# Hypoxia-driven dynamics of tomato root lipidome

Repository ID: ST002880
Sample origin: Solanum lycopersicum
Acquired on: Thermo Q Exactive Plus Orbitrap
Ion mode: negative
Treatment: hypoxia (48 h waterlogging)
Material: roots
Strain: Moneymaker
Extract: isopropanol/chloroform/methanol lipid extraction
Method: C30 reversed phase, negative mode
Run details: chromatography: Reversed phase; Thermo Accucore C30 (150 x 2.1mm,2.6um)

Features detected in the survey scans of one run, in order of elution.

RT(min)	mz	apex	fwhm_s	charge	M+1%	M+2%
2.31	116.9236	6.4e4	26	-	-	-
2.32	144.9166	1.3e5	14	-	-	-
2.32	197.8558	1.1e5	124	-	-	-
2.32	143.9357	5.9e4	129	-	-	-
2.33	100.9244	3.6e5	2	-	-	-
2.33	131.9143	3.3e5	6	-	-	-
2.33	144.9173	1.1e5	6	-	-	-
2.37	301.9039	1.4e5	189	-	-	-
2.42	148.9378	7.4e4	18	-	-	-
2.42	193.9306	5.5e4	7	-	-	-
2.44	131.9143	3.1e5	6	-	-	-
2.47	113.0227	7.7e4	5	-	-	-
2.48	401.8805	6.7e4	40	-	-	-
2.50	117.9177	4.7e5	13	-	-	-
2.50	130.9276	2.7e5	18	-	-	-
2.50	115.9154	1.2e5	24	-	-	-
2.50	112.9802	6.1e4	17	-	-	-
2.50	137.0232	5.6e4	50	-	-	-
2.51	339.1998	2.0e5	38	1	27	-
2.51	287.9034	1.1e5	40	-	-	-
2.51	483.2726	1.0e5	11	1	31	-
2.51	128.9272	8.3e4	34	-	-	-
2.51	146.9376	7.6e4	50	-	-	-
2.53	304.8983	2.9e5	203	-	-	-
2.53	115.8790	1.1e5	11	-	-	-
2.53	214.9086	6.3e4	70	-	-	-
2.54	144.8669	9.4e4	9	-	-	-
2.56	114.9326	3.9e5	23	-	-	-
2.56	131.9143	3.8e5	12	-	-	-
2.56	213.9101	1.9e5	420	-	-	-
2.56	144.9163	1.2e5	19	-	-	-
2.56	101.9226	1.2e5	83	-	-	-
2.58	299.0954	8.3e4	20	-	-	-
2.58	305.8961	8.0e4	168	-	-	-
2.59	344.0932	1.7e5	21	1	19	-
2.60	131.0337	1.2e5	30	-	-	-
2.60	112.9804	6.7e4	14	-	-	-
2.60	193.9305	5.6e4	18	-	-	-
2.62	115.9153	1.2e5	13	-	-	-
2.62	113.0229	8.1e4	8	-	-	-
